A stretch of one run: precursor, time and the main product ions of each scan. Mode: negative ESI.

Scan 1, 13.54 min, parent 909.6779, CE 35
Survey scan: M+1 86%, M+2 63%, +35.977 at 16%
102.862 [0.50]
119.020 [0.55]
283.324 [0.86]
385.930 [1.00]
680.806 [1.00]
890.050 [0.94]

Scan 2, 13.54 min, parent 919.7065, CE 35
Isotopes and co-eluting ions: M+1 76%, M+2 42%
741.605 [0.21]
742.608 [1.00]
874.703 [0.44]

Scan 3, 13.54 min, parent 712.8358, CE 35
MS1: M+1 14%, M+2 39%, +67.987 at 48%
91.976 [0.12]
141.072 [0.11]
161.834 [0.12]
168.809 [0.10]
173.107 [0.10]
174.956 [0.49]
235.776 [0.11]
259.182 [0.11]
294.211 [0.13]
304.915 [1.00]
309.691 [0.11]
372.902 [0.29]
440.886 [0.14]
494.815 [0.11]
508.878 [0.15]
573.151 [0.12]
627.306 [0.12]

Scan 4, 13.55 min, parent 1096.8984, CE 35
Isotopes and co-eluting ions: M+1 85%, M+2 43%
143.172 [0.04]
216.125 [0.05]
232.902 [0.06]
441.389 [0.06]
494.326 [0.06]
522.440 [0.09]
536.457 [0.09]
566.981 [0.06]
828.931 [0.07]
1050.893 [1.00]

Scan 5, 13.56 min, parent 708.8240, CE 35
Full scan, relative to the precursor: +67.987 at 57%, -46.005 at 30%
85.108 [0.46]
99.887 [0.47]
105.072 [0.42]
121.902 [0.46]
164.927 [0.77]
173.211 [0.43]
174.956 [0.73]
226.949 [0.45]
232.915 [1.00]
368.889 [0.90]
432.714 [0.50]
479.365 [0.48]
546.641 [0.49]
625.637 [0.49]

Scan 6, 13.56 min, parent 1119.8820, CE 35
137.980 [0.04]
204.179 [0.05]
334.009 [0.06]
340.091 [0.05]
342.398 [0.06]
456.940 [0.05]
904.330 [0.05]
941.781 [1.00]
987.187 [0.06]
1022.768 [0.07]
1055.875 [0.07]

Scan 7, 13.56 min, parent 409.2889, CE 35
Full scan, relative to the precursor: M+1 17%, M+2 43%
68.395 [0.10]
70.721 [0.09]
75.890 [0.10]
135.665 [0.11]
148.321 [0.10]
158.242 [0.12]
173.406 [1.00]
176.532 [0.11]
363.065 [0.10]
383.183 [0.11]

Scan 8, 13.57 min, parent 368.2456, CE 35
202.137 [0.35]
215.891 [0.36]
224.076 [0.93]
248.113 [0.37]
268.066 [0.50]
296.096 [0.69]
324.091 [1.00]

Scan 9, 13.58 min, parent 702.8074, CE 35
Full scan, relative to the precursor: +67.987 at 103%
99.977 [0.32]
164.927 [0.43]
174.956 [1.00]
294.884 [0.69]
304.914 [0.67]

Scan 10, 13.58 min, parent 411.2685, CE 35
66.064 [0.47]
74.895 [0.50]
78.918 [1.00]
86.049 [0.45]
98.014 [0.51]
114.984 [0.45]
215.837 [0.43]
272.974 [0.49]
281.170 [0.52]

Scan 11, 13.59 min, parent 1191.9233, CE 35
121.834 [0.13]
132.895 [0.13]
142.887 [0.13]
225.218 [0.17]
351.228 [0.18]
779.973 [0.21]
850.221 [0.20]
1013.820 [0.85]
1055.866 [1.00]

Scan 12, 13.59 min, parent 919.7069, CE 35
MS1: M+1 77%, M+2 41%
741.605 [0.20]
742.607 [1.00]
874.703 [0.39]

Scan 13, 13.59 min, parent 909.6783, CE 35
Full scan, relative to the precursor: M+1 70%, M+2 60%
97.886 [0.44]
100.880 [0.45]
101.888 [0.53]
112.923 [0.49]
121.924 [0.61]
137.962 [0.72]
162.924 [0.75]
206.870 [0.87]
352.987 [0.95]
766.761 [1.00]

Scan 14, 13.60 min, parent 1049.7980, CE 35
161.954 [0.70]
203.772 [0.74]
247.157 [1.00]
524.515 [0.83]
872.366 [0.94]
920.324 [0.92]

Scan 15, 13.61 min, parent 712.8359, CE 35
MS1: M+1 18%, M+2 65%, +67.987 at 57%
89.876 [0.13]
95.864 [0.15]
119.011 [0.14]
174.956 [0.77]
304.915 [1.00]
440.889 [0.25]
611.751 [0.15]
635.466 [0.16]

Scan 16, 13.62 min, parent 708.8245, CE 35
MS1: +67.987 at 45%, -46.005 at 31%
117.902 [0.39]
159.006 [0.38]
164.927 [1.00]
174.956 [0.92]
242.943 [0.45]
300.903 [0.39]
348.022 [0.45]
368.890 [0.55]
401.392 [0.47]
597.397 [0.48]
657.392 [0.38]
657.527 [0.36]

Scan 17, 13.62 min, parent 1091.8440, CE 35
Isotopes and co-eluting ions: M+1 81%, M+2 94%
130.097 [0.69]
132.934 [0.57]
142.844 [0.65]
242.033 [0.69]
262.978 [0.79]
278.741 [0.91]
286.879 [0.77]
288.982 [0.76]
385.194 [0.87]
385.846 [0.73]
423.241 [1.00]
558.170 [0.85]
1075.457 [0.97]

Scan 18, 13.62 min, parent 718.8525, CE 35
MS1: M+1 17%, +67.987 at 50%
174.956 [1.00]
194.990 [0.19]
242.944 [0.41]
274.927 [0.21]
310.931 [0.33]
378.919 [0.43]
446.909 [0.24]
644.631 [0.20]
660.199 [0.21]
672.361 [0.37]

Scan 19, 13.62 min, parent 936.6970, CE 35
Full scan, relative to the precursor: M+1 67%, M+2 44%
114.917 [0.55]
167.801 [0.66]
184.924 [0.56]
291.866 [0.96]
299.195 [0.77]
324.349 [0.83]
529.078 [0.71]
547.969 [0.79]
586.067 [0.87]
589.480 [0.85]
616.386 [0.93]
647.105 [0.80]
749.175 [0.85]
774.952 [1.00]

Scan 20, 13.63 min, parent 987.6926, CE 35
112.985 [0.04]
923.775 [0.05]
941.780 [1.00]

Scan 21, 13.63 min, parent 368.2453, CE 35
110.142 [0.33]
118.001 [0.32]
199.044 [0.36]
224.076 [0.43]
291.349 [0.36]
296.096 [0.65]
324.092 [1.00]
329.397 [0.34]
348.687 [0.33]

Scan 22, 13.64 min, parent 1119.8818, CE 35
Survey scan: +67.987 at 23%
146.141 [0.04]
195.952 [0.05]
343.187 [0.06]
601.813 [0.07]
834.855 [0.06]
878.096 [0.07]
941.780 [1.00]
1055.871 [0.12]

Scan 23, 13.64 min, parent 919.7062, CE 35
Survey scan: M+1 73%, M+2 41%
741.605 [0.20]
742.608 [1.00]
874.703 [0.39]

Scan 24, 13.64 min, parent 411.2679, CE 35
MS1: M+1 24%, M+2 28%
73.009 [0.32]
78.093 [0.33]
78.918 [1.00]
293.320 [0.38]
303.204 [0.45]

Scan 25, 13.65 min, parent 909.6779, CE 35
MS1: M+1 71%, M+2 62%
118.910 [0.50]
130.048 [0.57]
211.867 [0.76]
260.310 [0.86]
379.328 [0.94]
498.016 [0.86]
656.260 [0.84]
819.519 [1.00]

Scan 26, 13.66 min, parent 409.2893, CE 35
148.893 [0.90]
161.816 [0.75]
161.977 [0.88]
193.999 [1.00]
283.081 [0.96]
358.674 [0.90]

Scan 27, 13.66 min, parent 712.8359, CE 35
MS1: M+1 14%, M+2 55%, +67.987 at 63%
85.087 [0.13]
120.931 [0.14]
174.956 [0.61]
244.092 [0.15]
271.950 [0.14]
288.879 [0.15]
304.915 [1.00]
318.043 [0.14]
358.365 [0.17]
372.901 [0.23]
440.890 [0.29]

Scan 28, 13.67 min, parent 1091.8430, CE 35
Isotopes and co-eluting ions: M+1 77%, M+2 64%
111.130 [0.48]
111.927 [0.48]
142.101 [0.67]
392.737 [1.00]
416.401 [0.94]
528.920 [0.83]
638.654 [0.90]
714.949 [0.85]

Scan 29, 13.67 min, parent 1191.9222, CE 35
113.042 [0.15]
132.037 [0.19]
175.045 [0.21]
204.999 [0.23]
262.096 [0.22]
263.787 [0.24]
419.130 [0.27]
490.162 [0.26]
777.518 [0.25]
810.017 [0.23]
812.495 [0.29]
1014.824 [0.94]
1056.866 [1.00]
1120.725 [0.32]
1176.696 [0.26]

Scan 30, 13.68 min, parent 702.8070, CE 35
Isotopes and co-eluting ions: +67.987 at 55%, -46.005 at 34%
164.928 [0.73]
174.957 [0.99]
294.885 [0.73]
304.915 [1.00]
308.001 [0.38]
334.744 [0.40]
402.848 [0.36]
430.858 [0.39]
437.138 [0.35]
676.328 [0.49]

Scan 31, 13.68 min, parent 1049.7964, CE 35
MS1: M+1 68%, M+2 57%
108.943 [0.68]
117.982 [0.64]
124.018 [0.65]
128.148 [0.62]
147.131 [0.74]
153.807 [0.80]
289.066 [0.89]
318.126 [1.00]
387.044 [0.98]

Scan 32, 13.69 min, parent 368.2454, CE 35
94.072 [0.46]
97.022 [0.41]
105.041 [0.35]
139.937 [0.49]
149.853 [0.49]
154.938 [0.41]
224.076 [0.92]
273.182 [0.46]
293.142 [0.44]
296.097 [1.00]
324.092 [0.96]

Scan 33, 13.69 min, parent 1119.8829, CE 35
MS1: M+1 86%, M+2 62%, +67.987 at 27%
146.944 [0.04]
252.193 [0.08]
263.024 [0.06]
486.218 [0.07]
566.917 [0.08]
710.973 [0.08]
721.749 [0.07]
941.782 [0.17]
942.784 [1.00]

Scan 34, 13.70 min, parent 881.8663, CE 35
93.911 [0.08]
102.051 [0.10]
103.133 [0.12]
108.036 [0.10]
129.841 [0.10]
143.008 [0.11]
144.082 [0.11]
220.234 [0.18]
255.231 [0.16]
277.720 [0.16]
283.263 [0.28]
362.046 [0.18]
626.046 [0.19]
703.559 [0.19]
835.656 [0.24]
881.865 [1.00]

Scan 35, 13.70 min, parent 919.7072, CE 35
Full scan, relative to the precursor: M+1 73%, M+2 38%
741.604 [0.20]
742.607 [1.00]
874.704 [0.44]

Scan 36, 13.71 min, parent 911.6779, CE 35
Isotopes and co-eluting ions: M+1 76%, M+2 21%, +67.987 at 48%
94.865 [0.57]
103.029 [0.55]
110.036 [0.59]
135.139 [0.74]
216.031 [0.90]
227.211 [0.75]
228.926 [0.91]
394.845 [0.94]
487.031 [1.00]
647.126 [0.93]

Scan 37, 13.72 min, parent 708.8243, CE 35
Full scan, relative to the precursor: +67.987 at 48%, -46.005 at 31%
164.927 [1.00]
174.956 [1.00]
180.911 [0.46]
196.860 [0.41]
231.106 [0.44]
232.914 [0.96]
242.943 [0.47]
296.334 [0.48]
306.990 [0.50]
368.890 [0.79]
560.172 [0.49]
624.271 [0.45]

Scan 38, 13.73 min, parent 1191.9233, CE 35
114.841 [0.12]
122.078 [0.08]
133.911 [0.08]
139.990 [0.10]
241.073 [0.11]
336.053 [0.11]
873.861 [0.12]
1013.820 [1.00]
1055.864 [0.66]
1135.356 [0.13]

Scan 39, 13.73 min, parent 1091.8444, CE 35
113.844 [0.50]
115.148 [0.56]
139.825 [0.68]
144.144 [0.64]
411.007 [0.93]
435.352 [1.00]

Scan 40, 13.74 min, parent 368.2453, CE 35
174.970 [0.26]
197.251 [0.28]
199.044 [0.50]
224.076 [0.76]
234.945 [0.30]
274.019 [0.31]
287.207 [0.29]
296.097 [0.54]
298.154 [0.27]
324.092 [1.00]
355.119 [0.25]

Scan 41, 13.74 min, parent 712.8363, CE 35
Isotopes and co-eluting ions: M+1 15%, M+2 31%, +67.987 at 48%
83.074 [0.14]
124.068 [0.14]
174.956 [0.42]
225.837 [0.14]
304.915 [1.00]
372.901 [0.25]
440.890 [0.20]

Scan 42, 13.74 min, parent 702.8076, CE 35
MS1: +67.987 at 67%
174.956 [0.57]
245.224 [0.32]
283.851 [0.30]
294.885 [0.73]
301.672 [0.34]
304.915 [1.00]
338.686 [0.36]
475.280 [0.31]
526.948 [0.40]
547.223 [0.37]

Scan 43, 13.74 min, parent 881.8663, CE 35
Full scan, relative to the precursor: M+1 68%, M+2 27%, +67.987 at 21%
92.997 [0.06]
97.969 [0.06]
100.961 [0.06]
138.045 [0.10]
255.232 [0.44]
283.262 [0.34]
540.235 [0.12]
574.585 [0.15]
703.559 [0.15]
745.607 [0.15]
881.866 [1.00]

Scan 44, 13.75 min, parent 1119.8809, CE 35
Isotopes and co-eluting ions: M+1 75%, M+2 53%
133.119 [0.04]
139.168 [0.04]
147.186 [0.04]
191.105 [0.05]
345.795 [0.06]
545.606 [0.07]
687.479 [0.09]
941.781 [1.00]

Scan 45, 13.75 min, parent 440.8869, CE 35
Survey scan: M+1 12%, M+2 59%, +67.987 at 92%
146.960 [0.26]
152.127 [0.05]
166.139 [0.04]
166.148 [0.04]
174.955 [1.00]
304.913 [0.74]

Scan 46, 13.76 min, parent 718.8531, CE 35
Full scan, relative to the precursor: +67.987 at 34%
119.937 [0.18]
174.957 [1.00]
203.894 [0.20]
242.944 [0.54]
257.803 [0.19]
310.931 [0.25]
378.919 [0.29]
441.844 [0.19]
446.910 [0.22]

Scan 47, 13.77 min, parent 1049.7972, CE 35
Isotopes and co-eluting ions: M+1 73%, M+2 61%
102.989 [0.46]
106.120 [0.49]
110.122 [0.58]
115.125 [0.55]
136.919 [0.61]
188.201 [0.70]
284.272 [0.80]
571.166 [0.78]
602.160 [0.98]
818.600 [0.85]
906.865 [1.00]

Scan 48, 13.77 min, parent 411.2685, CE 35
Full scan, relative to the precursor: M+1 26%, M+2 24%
78.918 [1.00]
159.879 [0.25]
161.894 [0.31]
163.203 [0.31]
247.254 [0.33]
254.940 [0.26]
406.459 [0.29]

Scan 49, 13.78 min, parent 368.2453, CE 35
150.982 [0.23]
169.945 [0.29]
186.999 [0.24]
224.076 [0.61]
289.708 [0.27]
293.303 [0.25]
296.097 [0.33]
324.092 [1.00]

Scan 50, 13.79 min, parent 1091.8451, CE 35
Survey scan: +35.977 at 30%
104.121 [0.65]
127.949 [0.62]
138.938 [0.66]
173.070 [0.72]
239.766 [0.88]
242.753 [0.78]
416.988 [0.77]
552.555 [0.79]
672.678 [0.89]
726.610 [1.00]

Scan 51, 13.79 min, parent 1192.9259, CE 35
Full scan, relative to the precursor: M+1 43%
147.001 [0.13]
151.174 [0.13]
267.714 [0.17]
344.063 [0.17]
384.820 [0.19]
486.792 [0.17]
493.230 [0.18]
577.923 [0.17]
637.107 [0.25]
961.711 [0.21]
1014.823 [0.78]
1056.869 [1.00]

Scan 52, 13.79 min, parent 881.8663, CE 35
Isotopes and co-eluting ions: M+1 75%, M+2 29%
95.048 [0.09]
101.857 [0.11]
109.866 [0.11]
128.167 [0.14]
255.231 [0.48]
283.262 [0.24]
284.048 [0.18]
331.810 [0.19]
372.701 [0.23]
534.362 [0.20]
703.561 [0.31]
745.604 [0.32]
835.662 [0.30]
881.866 [1.00]

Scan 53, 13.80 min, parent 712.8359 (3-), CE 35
173.404 [1.00]
174.955 [0.20]
304.913 [0.79]
364.625 [0.11]
372.900 [0.16]
376.539 [0.11]
415.565 [0.10]
440.888 [0.19]
508.876 [0.25]
594.748 [0.11]
925.835 [0.10]
1000.663 [0.10]
1167.156 [0.11]
1384.315 [0.11]
1797.897 [0.11]
1887.889 [0.13]
1917.668 [0.13]
1918.597 [0.12]

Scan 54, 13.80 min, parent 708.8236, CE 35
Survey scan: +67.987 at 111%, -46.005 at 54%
147.151 [0.49]
164.015 [0.39]
164.927 [1.00]
174.956 [0.72]
218.792 [0.41]
223.863 [0.45]
232.915 [0.53]
236.809 [0.45]
242.181 [0.47]
264.147 [0.45]
300.902 [0.93]
360.219 [0.47]
368.889 [0.54]
398.763 [0.44]
635.554 [0.43]

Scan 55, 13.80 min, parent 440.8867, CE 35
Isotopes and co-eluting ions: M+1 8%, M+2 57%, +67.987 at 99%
146.960 [0.24]
174.955 [1.00]
211.005 [0.04]
254.993 [0.04]
295.302 [0.05]
304.913 [0.82]

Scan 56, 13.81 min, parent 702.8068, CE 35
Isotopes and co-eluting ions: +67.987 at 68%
130.957 [0.33]
174.956 [0.88]
243.048 [0.30]
270.188 [0.32]
296.778 [0.32]
304.915 [1.00]
362.872 [0.35]
430.861 [0.38]
437.100 [0.33]

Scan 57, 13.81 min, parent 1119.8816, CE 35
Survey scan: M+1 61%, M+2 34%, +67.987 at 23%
245.766 [0.06]
298.789 [0.06]
364.891 [0.05]
476.466 [0.08]
716.338 [0.06]
800.662 [0.07]
941.781 [1.00]
1014.703 [0.07]
1055.869 [0.12]

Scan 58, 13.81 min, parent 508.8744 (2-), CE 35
146.960 [0.05]
173.406 [0.36]
174.955 [0.44]
258.595 [0.04]
304.912 [1.00]
322.310 [0.04]
372.899 [0.11]
440.890 [0.04]
943.203 [0.05]
974.873 [0.04]

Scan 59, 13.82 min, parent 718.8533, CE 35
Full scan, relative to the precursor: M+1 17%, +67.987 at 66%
88.929 [0.22]
147.152 [0.22]
174.957 [1.00]
242.944 [0.51]
346.090 [0.22]
378.217 [0.25]
378.918 [0.34]
672.361 [0.31]

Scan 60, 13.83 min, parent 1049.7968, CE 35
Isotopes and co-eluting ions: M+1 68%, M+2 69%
153.884 [0.70]
212.945 [0.65]
473.775 [0.86]
475.675 [0.93]
572.987 [0.75]
597.809 [0.89]
761.209 [1.00]

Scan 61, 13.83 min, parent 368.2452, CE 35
181.054 [0.31]
224.076 [0.31]
225.015 [0.31]
225.759 [0.31]
274.064 [0.35]
296.097 [0.67]
324.092 [1.00]

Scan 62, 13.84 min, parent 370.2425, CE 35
68.995 [0.99]
112.985 [0.90]
169.935 [1.00]
173.886 [0.93]
182.886 [0.79]
301.753 [0.88]
319.810 [0.94]
333.818 [0.84]

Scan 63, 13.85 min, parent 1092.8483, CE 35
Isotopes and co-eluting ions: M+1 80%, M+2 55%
290.947 [0.77]
529.692 [1.00]
531.771 [0.85]
625.538 [0.75]
767.617 [0.76]

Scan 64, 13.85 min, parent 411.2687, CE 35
78.918 [1.00]
111.950 [0.35]
115.893 [0.30]
252.118 [0.32]
310.222 [0.34]
340.240 [0.33]

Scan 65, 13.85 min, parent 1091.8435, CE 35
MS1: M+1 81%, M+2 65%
123.880 [0.65]
143.971 [0.74]
243.228 [0.82]
273.031 [0.87]
295.958 [0.81]
395.195 [0.90]
454.873 [1.00]
455.868 [0.96]
987.037 [0.90]

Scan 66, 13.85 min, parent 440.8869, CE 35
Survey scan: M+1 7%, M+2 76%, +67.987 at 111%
131.028 [0.04]
146.960 [0.29]
170.926 [0.04]
174.955 [1.00]
304.913 [0.72]
305.902 [0.04]
384.298 [0.05]

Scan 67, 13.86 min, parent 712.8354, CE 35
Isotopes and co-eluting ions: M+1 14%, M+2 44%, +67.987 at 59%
174.957 [0.88]
304.915 [1.00]
372.902 [0.33]
505.022 [0.20]
544.534 [0.21]
638.262 [0.21]
663.928 [0.22]

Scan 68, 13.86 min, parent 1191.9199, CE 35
121.979 [0.10]
128.059 [0.12]
133.097 [0.09]
157.014 [0.09]
180.113 [0.10]
193.862 [0.09]
295.315 [0.11]
417.048 [0.11]
430.233 [0.12]
556.942 [0.13]
794.233 [0.12]
845.503 [0.14]
997.787 [0.31]
1013.820 [1.00]
1055.866 [0.58]

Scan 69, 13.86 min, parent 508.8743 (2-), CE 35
173.404 [0.31]
174.955 [0.52]
221.693 [0.04]
288.578 [0.04]
304.912 [1.00]
329.749 [0.04]
372.899 [0.12]
400.411 [0.04]
543.384 [0.05]
581.331 [0.05]
597.133 [0.05]
713.422 [0.04]

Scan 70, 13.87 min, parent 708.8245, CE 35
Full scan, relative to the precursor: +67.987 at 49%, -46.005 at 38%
121.998 [0.35]
164.927 [1.00]
174.956 [0.99]
175.118 [0.34]
189.047 [0.38]
232.914 [0.35]
368.889 [0.51]
387.411 [0.44]
436.877 [0.51]
612.172 [0.40]
629.388 [0.40]
647.834 [0.44]
674.366 [0.40]

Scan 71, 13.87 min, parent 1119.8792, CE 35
199.031 [0.04]
237.125 [0.05]
242.290 [0.05]
492.224 [0.06]
687.491 [0.05]
861.971 [0.05]
935.533 [0.06]
941.781 [1.00]
1055.865 [0.11]

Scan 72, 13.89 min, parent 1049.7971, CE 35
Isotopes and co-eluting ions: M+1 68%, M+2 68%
102.884 [0.53]
206.115 [0.94]
224.110 [0.92]
262.952 [1.00]
759.608 [0.97]

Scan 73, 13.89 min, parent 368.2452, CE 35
69.011 [0.29]
117.010 [0.30]
158.059 [0.34]
184.869 [0.31]
224.077 [0.51]
230.121 [0.33]
296.097 [1.00]
309.771 [0.34]
310.989 [0.30]
324.092 [0.91]

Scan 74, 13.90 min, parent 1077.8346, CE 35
142.851 [0.06]
153.045 [0.07]
169.070 [0.08]
173.143 [0.08]
176.809 [0.08]
186.998 [0.08]
187.237 [0.07]
217.997 [0.09]
356.132 [0.09]
480.784 [0.09]
676.475 [0.09]
831.939 [0.10]
941.780 [1.00]

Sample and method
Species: Homo sapiens
Instrument: Obitrap ID-X Tribrid
Study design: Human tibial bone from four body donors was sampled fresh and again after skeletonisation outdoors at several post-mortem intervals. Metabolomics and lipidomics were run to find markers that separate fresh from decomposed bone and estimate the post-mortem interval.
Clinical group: deceased body donor
Method: HILIC, negative ESI, metabolomics
Decomposition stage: Skeletonised
Material: tibial bone
Time: 834 days post-mortem
Study: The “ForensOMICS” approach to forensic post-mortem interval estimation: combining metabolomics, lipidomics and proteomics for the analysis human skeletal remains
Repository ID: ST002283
